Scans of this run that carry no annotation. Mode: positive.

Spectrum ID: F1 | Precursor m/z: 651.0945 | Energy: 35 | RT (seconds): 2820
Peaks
* [271.0881,1000]
* [433.1292,281]
* [489.1342,40]

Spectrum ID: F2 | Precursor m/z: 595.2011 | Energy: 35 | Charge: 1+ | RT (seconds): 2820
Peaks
* [286.1756,21]
* [301.1882,1000]
* [433.3170,34]
* [463.1497,410]
* [576.5389,36]
* [577.3865,36]

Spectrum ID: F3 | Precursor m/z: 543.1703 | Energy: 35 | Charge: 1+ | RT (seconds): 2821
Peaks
* [378.4476,245]
* [380.2983,259]
* [381.3055,371]
* [396.4114,595]
* [397.3315,434]
* [415.3067,319]
* [469.7712,463]
* [475.5031,279]
* [480.1358,297]
* [500.3560,268]
* [525.3545,990]
* [526.3722,1000]
* [534.4136,563]
* [535.0518,468]

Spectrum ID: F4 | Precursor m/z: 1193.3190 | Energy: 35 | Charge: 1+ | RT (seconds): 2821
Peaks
* [542.5219,104]
* [649.2737,185]
* [899.4286,223]
* [906.8844,278]
* [975.6357,1000]
* [1157.5178,86]

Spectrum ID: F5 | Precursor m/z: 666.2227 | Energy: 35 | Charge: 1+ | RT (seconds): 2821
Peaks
* [193.1118,118]
* [225.1200,1000]
* [230.9261,111]
* [248.8455,189]
* [272.9937,81]
* [303.0357,205]
* [388.6780,181]
* [389.3021,322]
* [406.3948,157]
* [407.0627,441]
* [424.8515,595]
* [519.3994,82]
* [647.4633,91]
* [648.5551,81]

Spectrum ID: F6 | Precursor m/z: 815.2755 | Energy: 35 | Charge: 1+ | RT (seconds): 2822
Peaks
* [318.1915,332]
* [365.2341,568]
* [396.1484,368]
* [431.2586,390]
* [559.4253,363]
* [587.3984,465]
* [660.4810,713]
* [683.3498,436]
* [685.3743,400]
* [686.5329,383]
* [687.2770,486]
* [760.9000,544]
* [796.7054,817]
* [797.4384,1000]

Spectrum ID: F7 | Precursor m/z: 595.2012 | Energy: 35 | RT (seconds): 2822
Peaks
* [286.0687,27]
* [301.1777,1000]
* [463.1668,469]
* [577.2674,45]

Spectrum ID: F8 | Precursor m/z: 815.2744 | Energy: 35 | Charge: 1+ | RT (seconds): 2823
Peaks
* [365.1276,726]
* [548.5224,402]
* [617.0547,505]
* [635.2114,849]
* [653.5938,494]
* [660.3333,615]
* [668.3833,562]
* [685.4563,646]
* [722.4507,426]
* [771.1966,1000]
* [777.9210,694]
* [785.3998,694]
* [796.6044,497]
* [797.4900,961]

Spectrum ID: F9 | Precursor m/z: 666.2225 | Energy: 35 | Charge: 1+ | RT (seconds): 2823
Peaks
* [193.2285,277]
* [225.1539,1000]
* [231.0774,120]
* [249.0715,80]
* [302.9095,102]
* [389.0991,355]
* [406.4462,158]
* [407.2096,317]
* [424.3773,196]
* [425.1111,130]
* [435.4496,82]
* [602.6236,80]
* [604.2397,143]
* [648.4017,193]

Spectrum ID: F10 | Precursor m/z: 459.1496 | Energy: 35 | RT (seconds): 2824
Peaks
* [154.9901,63]
* [203.1605,68]
* [211.1110,1000]
* [235.2442,340]
* [253.2535,245]
* [277.1970,297]
* [301.2257,128]
* [319.1430,347]
* [394.7484,58]
* [405.1120,266]
* [422.4650,80]
* [423.2718,383]
* [440.4912,163]
* [441.3615,609]

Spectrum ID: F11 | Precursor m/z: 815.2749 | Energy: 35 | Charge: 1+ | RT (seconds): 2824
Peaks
* [253.1533,281]
* [353.4012,332]
* [396.0821,194]
* [419.2826,369]
* [449.1411,207]
* [501.4617,195]
* [660.6624,356]
* [661.3642,280]
* [713.4268,329]
* [722.3173,321]
* [760.9783,266]
* [766.3434,239]
* [796.4559,802]
* [797.4695,1000]

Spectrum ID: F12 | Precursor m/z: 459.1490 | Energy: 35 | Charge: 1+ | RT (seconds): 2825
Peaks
* [179.0186,85]
* [203.2000,66]
* [211.0089,1000]
* [235.1613,394]
* [253.1165,233]
* [277.1128,310]
* [301.2544,81]
* [319.1259,315]
* [396.8853,91]
* [405.2776,186]
* [423.1302,511]
* [440.4641,212]
* [441.2498,514]
* [450.2702,62]

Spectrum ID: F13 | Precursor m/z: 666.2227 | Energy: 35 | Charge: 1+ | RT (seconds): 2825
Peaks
* [224.9619,199]
* [234.2552,445]
* [303.2238,219]
* [398.1548,322]
* [417.3697,361]
* [478.2440,243]
* [544.2097,275]
* [583.5657,1000]
* [604.5313,346]
* [621.2829,266]
* [622.3071,381]
* [630.5479,344]
* [647.5025,725]
* [648.4644,407]

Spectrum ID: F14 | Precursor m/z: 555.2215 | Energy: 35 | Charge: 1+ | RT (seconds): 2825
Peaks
* [305.2468,67]
* [333.1876,68]
* [335.1561,81]
* [375.2294,61]
* [393.2249,69]
* [427.3188,71]
* [455.2993,113]
* [473.4039,258]
* [483.3074,86]
* [491.3806,162]
* [501.3052,138]
* [509.1038,65]
* [519.3035,289]
* [537.2554,1000]

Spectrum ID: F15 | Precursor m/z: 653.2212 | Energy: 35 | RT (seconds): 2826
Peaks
* [271.0898,1000]
* [272.0779,945]
* [273.1474,128]
* [433.1958,208]
* [434.1515,431]
* [435.0915,91]
* [490.2524,59]

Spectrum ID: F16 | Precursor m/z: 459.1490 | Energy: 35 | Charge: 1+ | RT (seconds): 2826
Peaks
* [203.1405,43]
* [211.0162,1000]
* [223.1264,60]
* [235.0611,341]
* [253.1284,160]
* [277.2121,304]
* [301.1545,59]
* [319.1683,299]
* [405.0920,203]
* [421.4762,41]
* [423.1246,427]
* [440.4445,179]
* [441.1962,446]
* [449.4812,57]

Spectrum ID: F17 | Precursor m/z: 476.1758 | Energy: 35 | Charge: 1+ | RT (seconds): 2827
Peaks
* [170.0061,73]
* [179.0182,201]
* [188.9619,54]
* [203.1049,72]
* [211.0761,1000]
* [235.1549,730]
* [277.1623,210]
* [319.1982,120]
* [423.2477,476]
* [440.5183,50]
* [441.1769,95]
* [442.3392,61]
* [458.2611,110]
* [459.0369,709]

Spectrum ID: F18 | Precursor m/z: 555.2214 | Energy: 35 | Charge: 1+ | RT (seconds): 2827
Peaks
* [305.2315,76]
* [335.1647,71]
* [351.2130,70]
* [377.2195,66]
* [421.2913,61]
* [445.2956,64]
* [455.2949,91]
* [473.3336,216]
* [483.3767,88]
* [491.3284,125]
* [501.3302,190]
* [509.2618,66]
* [519.2556,350]
* [537.2407,1000]

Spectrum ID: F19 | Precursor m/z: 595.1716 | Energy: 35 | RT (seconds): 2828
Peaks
* [301.1315,1000]
* [433.1307,37]
* [463.2094,399]
* [577.2968,27]

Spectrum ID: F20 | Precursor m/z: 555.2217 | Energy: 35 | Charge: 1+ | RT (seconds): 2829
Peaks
* [305.1766,57]
* [335.1135,72]
* [351.2413,75]
* [421.0629,65]
* [437.2803,70]
* [455.3554,104]
* [473.2679,231]
* [483.3387,94]
* [491.2073,132]
* [495.3502,65]
* [501.2299,198]
* [509.2765,64]
* [519.2224,337]
* [537.2930,1000]

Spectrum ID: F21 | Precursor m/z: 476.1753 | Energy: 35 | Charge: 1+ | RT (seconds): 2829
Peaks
* [170.1365,49]
* [178.9873,127]
* [203.0400,60]
* [211.0715,1000]
* [235.0416,561]
* [277.1165,228]
* [313.2789,51]
* [319.2377,101]
* [405.1487,90]
* [423.0998,602]
* [441.0724,63]
* [442.3780,52]
* [457.9901,147]
* [458.9399,622]

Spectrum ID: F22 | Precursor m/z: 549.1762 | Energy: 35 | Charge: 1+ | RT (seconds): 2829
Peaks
* [317.0922,58]
* [343.2412,115]
* [357.1084,52]
* [387.1602,107]
* [425.2081,58]
* [433.3139,198]
* [459.2570,166]
* [487.2773,99]
* [499.2137,93]
* [501.2473,234]
* [503.2809,181]
* [505.2757,145]
* [513.2314,378]
* [531.2259,1000]

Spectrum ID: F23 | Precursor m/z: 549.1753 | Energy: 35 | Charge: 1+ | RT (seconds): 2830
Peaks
* [317.0948,58]
* [343.1957,109]
* [387.2401,73]
* [425.2704,55]
* [433.2151,174]
* [459.3041,161]
* [477.2801,65]
* [487.3491,89]
* [499.2875,74]
* [501.2596,157]
* [503.3557,198]
* [505.2612,100]
* [513.2498,313]
* [531.2542,1000]

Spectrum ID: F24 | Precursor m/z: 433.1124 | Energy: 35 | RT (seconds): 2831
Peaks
* [271.0833,1000]

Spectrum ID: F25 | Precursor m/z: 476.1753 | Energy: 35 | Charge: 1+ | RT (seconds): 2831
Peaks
* [146.9135,51]
* [179.0992,154]
* [203.1005,64]
* [211.0132,1000]
* [235.1363,632]
* [277.0581,289]
* [313.2409,47]
* [319.1675,191]
* [405.0260,72]
* [423.2639,504]
* [442.2089,55]
* [452.0945,46]
* [458.3931,257]
* [459.0743,535]

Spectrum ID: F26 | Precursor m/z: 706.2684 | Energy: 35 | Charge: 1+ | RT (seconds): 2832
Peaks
* [323.1368,247]
* [337.0370,252]
* [437.1881,431]
* [458.5071,461]
* [481.8455,235]
* [487.4479,330]
* [586.1228,351]
* [603.6525,292]
* [645.5557,248]
* [668.4055,1000]
* [675.6442,325]
* [687.4938,941]
* [688.4901,353]
* [697.2943,459]

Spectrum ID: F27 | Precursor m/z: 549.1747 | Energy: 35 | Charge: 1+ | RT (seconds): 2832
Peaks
* [317.1216,59]
* [343.2262,125]
* [387.1908,54]
* [425.2429,61]
* [433.2848,155]
* [459.2607,169]
* [477.2108,53]
* [487.2342,90]
* [499.2393,74]
* [501.3131,191]
* [503.3365,183]
* [505.1945,110]
* [513.2321,345]
* [531.2272,1000]

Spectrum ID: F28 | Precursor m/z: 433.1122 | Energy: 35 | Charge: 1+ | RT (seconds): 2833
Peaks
* [271.1234,1000]

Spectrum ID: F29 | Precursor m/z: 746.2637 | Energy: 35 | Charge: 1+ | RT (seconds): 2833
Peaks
* [376.9081,514]
* [425.1252,401]
* [508.9073,397]
* [534.0732,396]
* [565.2784,715]
* [566.1291,560]
* [569.3792,436]
* [580.3268,365]
* [646.6074,437]
* [687.4822,577]
* [700.3045,451]
* [701.9365,1000]
* [727.6373,559]
* [728.4099,926]

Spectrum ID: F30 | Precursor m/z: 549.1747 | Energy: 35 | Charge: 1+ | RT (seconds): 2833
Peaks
* [343.1403,115]
* [433.2654,108]
* [434.3292,176]
* [459.2397,128]
* [460.2621,169]
* [501.2585,104]
* [502.2505,181]
* [503.2614,137]
* [504.2458,207]
* [506.3672,106]
* [513.2863,151]
* [514.2622,365]
* [531.3318,698]
* [532.2725,1000]

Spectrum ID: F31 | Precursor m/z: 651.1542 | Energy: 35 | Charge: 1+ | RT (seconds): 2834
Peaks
* [271.0752,1000]
* [433.1565,215]
* [489.1566,26]
* [519.2819,30]

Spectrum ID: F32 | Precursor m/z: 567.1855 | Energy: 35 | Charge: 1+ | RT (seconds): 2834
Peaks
* [187.0545,147]
* [271.1035,397]
* [272.1311,484]
* [273.1957,91]
* [433.2551,114]
* [434.1105,282]
* [487.3222,113]
* [503.2916,151]
* [505.2232,89]
* [513.3274,159]
* [517.3162,137]
* [521.2719,108]
* [531.2845,1000]
* [549.1809,816]

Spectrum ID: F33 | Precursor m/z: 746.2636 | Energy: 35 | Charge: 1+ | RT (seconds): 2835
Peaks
* [301.2006,346]
* [387.1870,664]
* [432.5100,316]
* [443.9959,574]
* [507.2889,720]
* [581.8356,412]
* [616.6263,336]
* [626.4442,715]
* [682.1505,611]
* [684.9037,353]
* [696.0607,330]
* [709.7994,508]
* [714.4174,334]
* [728.5200,1000]

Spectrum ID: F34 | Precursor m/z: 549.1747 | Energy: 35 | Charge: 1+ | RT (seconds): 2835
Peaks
* [343.1960,132]
* [433.2049,107]
* [434.2820,155]
* [459.1657,123]
* [460.3005,134]
* [501.2138,105]
* [502.2962,202]
* [503.3117,154]
* [504.2676,191]
* [506.2960,144]
* [513.2303,143]
* [514.2407,312]
* [531.2354,643]
* [532.3391,1000]

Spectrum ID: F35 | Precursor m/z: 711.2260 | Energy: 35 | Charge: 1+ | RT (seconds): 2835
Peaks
* [233.0540,309]
* [257.2201,370]
* [399.2220,417]
* [441.3759,309]
* [454.2262,627]
* [487.2099,449]
* [488.2810,340]
* [513.4171,301]
* [549.1703,812]
* [581.4348,418]
* [648.5062,651]
* [663.5818,321]
* [692.3580,1000]
* [693.2700,468]

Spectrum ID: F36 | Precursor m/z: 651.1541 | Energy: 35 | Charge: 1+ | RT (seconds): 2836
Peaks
* [271.0844,1000]
* [433.1143,213]
* [489.2738,23]
* [519.1663,36]

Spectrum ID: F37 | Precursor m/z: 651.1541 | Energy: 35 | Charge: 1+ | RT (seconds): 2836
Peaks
* [271.1283,1000]
* [272.0619,95]
* [433.1224,221]
* [434.1243,35]
* [489.1905,24]
* [519.1669,30]

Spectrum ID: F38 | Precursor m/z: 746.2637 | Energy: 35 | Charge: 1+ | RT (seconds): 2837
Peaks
* [308.1322,341]
* [387.1964,457]
* [455.1221,261]
* [526.4435,336]
* [534.6160,435]
* [566.0410,353]
* [570.6398,271]
* [616.9915,247]
* [669.0450,277]
* [673.8596,280]
* [727.4131,1000]
* [728.4340,733]
* [731.3050,527]
* [738.6321,318]

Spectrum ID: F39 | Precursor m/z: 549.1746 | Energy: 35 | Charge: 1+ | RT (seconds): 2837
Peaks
* [343.1856,136]
* [433.1936,198]
* [434.2148,140]
* [459.1982,217]
* [460.3523,138]
* [501.2289,167]
* [502.2722,146]
* [503.3174,244]
* [504.3281,156]
* [505.3171,122]
* [513.2097,235]
* [514.2800,258]
* [531.2314,1000]
* [532.2587,710]

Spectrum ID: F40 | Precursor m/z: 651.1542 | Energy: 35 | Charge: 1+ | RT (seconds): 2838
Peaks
* [271.1020,1000]
* [433.1308,193]
* [489.1628,22]
* [519.1974,47]

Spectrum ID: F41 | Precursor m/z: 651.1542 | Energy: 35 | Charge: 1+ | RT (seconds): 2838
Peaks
* [271.0918,1000]
* [272.1684,85]
* [433.1127,223]
* [434.2094,28]
* [489.1264,24]
* [519.2233,42]

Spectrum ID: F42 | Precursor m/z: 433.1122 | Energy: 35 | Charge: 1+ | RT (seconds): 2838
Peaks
* [271.1898,1000]
* [272.1299,111]

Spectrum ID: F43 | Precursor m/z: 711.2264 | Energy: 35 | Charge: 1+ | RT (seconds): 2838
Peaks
* [335.2537,229]
* [399.3434,509]
* [454.2941,754]
* [455.4805,250]
* [459.3000,1000]
* [487.2761,346]
* [501.1320,226]
* [531.1757,230]
* [545.3712,275]
* [595.3618,255]
* [648.5504,312]
* [675.4090,360]
* [692.5914,292]
* [693.4000,555]

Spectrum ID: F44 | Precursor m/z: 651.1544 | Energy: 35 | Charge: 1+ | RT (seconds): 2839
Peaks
* [271.1011,1000]
* [272.1165,107]
* [433.1063,194]
* [434.2220,29]
* [519.1587,57]

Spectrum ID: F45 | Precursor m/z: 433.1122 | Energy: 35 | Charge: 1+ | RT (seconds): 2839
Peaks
* [271.1480,1000]
* [272.0970,105]

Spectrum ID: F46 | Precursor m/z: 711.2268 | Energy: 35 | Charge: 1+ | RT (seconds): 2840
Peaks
* [399.3261,430]
* [437.9168,294]
* [441.9310,197]
* [454.2704,1000]
* [455.2626,333]
* [459.2986,459]
* [501.2915,424]
* [664.9829,267]
* [667.4765,216]
* [675.5610,191]
* [680.2468,260]
* [692.7341,747]
* [693.4841,898]
* [698.9828,191]

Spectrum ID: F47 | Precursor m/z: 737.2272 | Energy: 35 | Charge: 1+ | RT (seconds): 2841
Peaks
* [271.0769,1000]
* [433.1258,552]
* [575.3002,117]

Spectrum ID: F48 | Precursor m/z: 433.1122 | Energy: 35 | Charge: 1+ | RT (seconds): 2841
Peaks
* [271.1370,1000]
* [272.1065,233]

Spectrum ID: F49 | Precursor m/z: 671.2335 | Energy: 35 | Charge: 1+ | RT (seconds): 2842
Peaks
* [401.2865,673]
* [404.3756,312]
* [481.3563,336]
* [495.3467,602]
* [542.4437,214]
* [584.4948,1000]
* [605.6465,814]
* [619.9488,289]
* [624.3607,289]
* [635.2072,254]
* [652.3458,311]
* [653.3279,730]
* [658.9854,759]
* [662.1890,311]

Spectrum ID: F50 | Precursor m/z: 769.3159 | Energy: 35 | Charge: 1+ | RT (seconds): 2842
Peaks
* [249.0560,31]
* [491.5886,38]
* [496.1569,33]
* [589.4269,39]
* [637.0551,37]
* [708.6479,33]
* [721.3581,34]
* [723.6237,25]
* [724.6653,38]
* [733.1096,129]
* [746.9033,33]
* [750.6669,52]
* [751.4411,1000]
* [752.8955,40]

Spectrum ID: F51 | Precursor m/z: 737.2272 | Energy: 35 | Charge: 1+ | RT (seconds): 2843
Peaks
* [271.0778,1000]
* [433.1708,539]
* [575.2804,114]

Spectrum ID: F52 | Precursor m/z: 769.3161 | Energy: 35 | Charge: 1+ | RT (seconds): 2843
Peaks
* [485.8232,40]
* [524.5662,28]
* [592.2412,34]
* [630.4918,29]
* [692.4217,36]
* [704.2983,46]
* [721.2828,115]
* [725.2635,93]
* [732.8233,181]
* [738.2880,28]
* [739.1855,28]
* [750.6568,208]
* [751.4555,1000]
* [752.3976,33]

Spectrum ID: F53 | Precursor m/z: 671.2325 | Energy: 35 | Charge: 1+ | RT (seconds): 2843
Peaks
* [272.0589,402]
* [296.1279,237]
* [337.2390,251]
* [400.2894,394]
* [465.1494,344]
* [472.2307,229]
* [484.7243,228]
* [539.3166,291]
* [584.5022,637]
* [636.6182,255]
* [641.0844,442]
* [643.3723,326]
* [652.6730,1000]
* [653.5375,685]

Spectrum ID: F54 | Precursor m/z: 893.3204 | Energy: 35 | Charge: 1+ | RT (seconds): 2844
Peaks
* [332.8577,159]
* [353.1844,269]
* [497.2894,156]
* [536.0828,176]
* [565.7245,139]
* [642.3647,225]
* [689.2778,183]
* [697.7284,190]
* [753.4923,207]
* [831.4484,143]
* [867.7720,184]
* [874.4198,1000]
* [875.5983,782]
* [881.3510,261]

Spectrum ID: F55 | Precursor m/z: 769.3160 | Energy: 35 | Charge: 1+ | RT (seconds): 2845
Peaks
* [249.0025,60]
* [571.5103,23]
* [589.5882,26]
* [593.3198,36]
* [608.4556,30]
* [615.1966,23]
* [643.3234,26]
* [688.1833,40]
* [721.0798,107]
* [725.4824,33]
* [732.8649,112]
* [733.5757,68]
* [751.4085,1000]
* [759.7994,68]

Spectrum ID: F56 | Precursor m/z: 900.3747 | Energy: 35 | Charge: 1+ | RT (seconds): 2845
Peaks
* [261.0835,190]
* [275.2188,133]
* [330.1863,1000]
* [390.2931,192]
* [507.2578,116]
* [535.3121,130]
* [580.4079,250]
* [604.3412,134]
* [606.3748,199]
* [716.3798,654]
* [758.4861,131]
* [785.5509,385]
* [813.4889,316]
* [882.4239,230]

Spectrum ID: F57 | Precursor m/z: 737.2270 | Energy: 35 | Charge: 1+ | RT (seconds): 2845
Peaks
* [271.1127,1000]
* [272.1021,173]
* [433.0882,513]
* [434.1482,123]
* [575.2808,125]
* [576.3243,43]

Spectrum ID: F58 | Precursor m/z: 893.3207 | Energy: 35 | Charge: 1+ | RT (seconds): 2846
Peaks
* [396.8196,368]
* [414.4070,236]
* [435.1982,224]
* [457.1270,422]
* [673.5838,418]
* [729.9534,310]
* [731.3890,245]
* [805.0926,285]
* [816.5482,260]
* [826.9264,360]
* [831.1923,236]
* [857.3220,378]
* [874.4781,1000]
* [875.2003,414]

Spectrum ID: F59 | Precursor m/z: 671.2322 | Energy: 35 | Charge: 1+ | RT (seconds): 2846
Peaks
* [263.1847,408]
* [272.1310,529]
* [297.0918,371]
* [421.2841,435]
* [486.4778,530]
* [508.4541,529]
* [509.3885,1000]
* [566.5206,426]
* [570.4131,546]
* [621.2127,366]
* [623.7592,386]
* [634.3863,866]
* [652.4818,542]
* [653.3921,397]

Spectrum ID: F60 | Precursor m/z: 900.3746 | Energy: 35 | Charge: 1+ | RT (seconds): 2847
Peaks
* [261.0563,120]
* [312.2451,120]
* [330.2506,1000]
* [390.2041,138]
* [465.3980,142]
* [507.2722,118]
* [580.4760,227]
* [604.4306,131]
* [606.3815,211]
* [716.2761,661]
* [758.4453,215]
* [785.4581,292]
* [813.4785,243]
* [882.4579,222]

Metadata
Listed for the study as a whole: Petroselinum crispum, blank sample
MS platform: LTQ-FT (Thermo Fisher Scientific)
Sample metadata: organism: Petroselinum crispum; tissue: root; treatment: cultivation shelf grown; cultivar: Paramount
Dataset: LC-MS analysis of parsley
Accession: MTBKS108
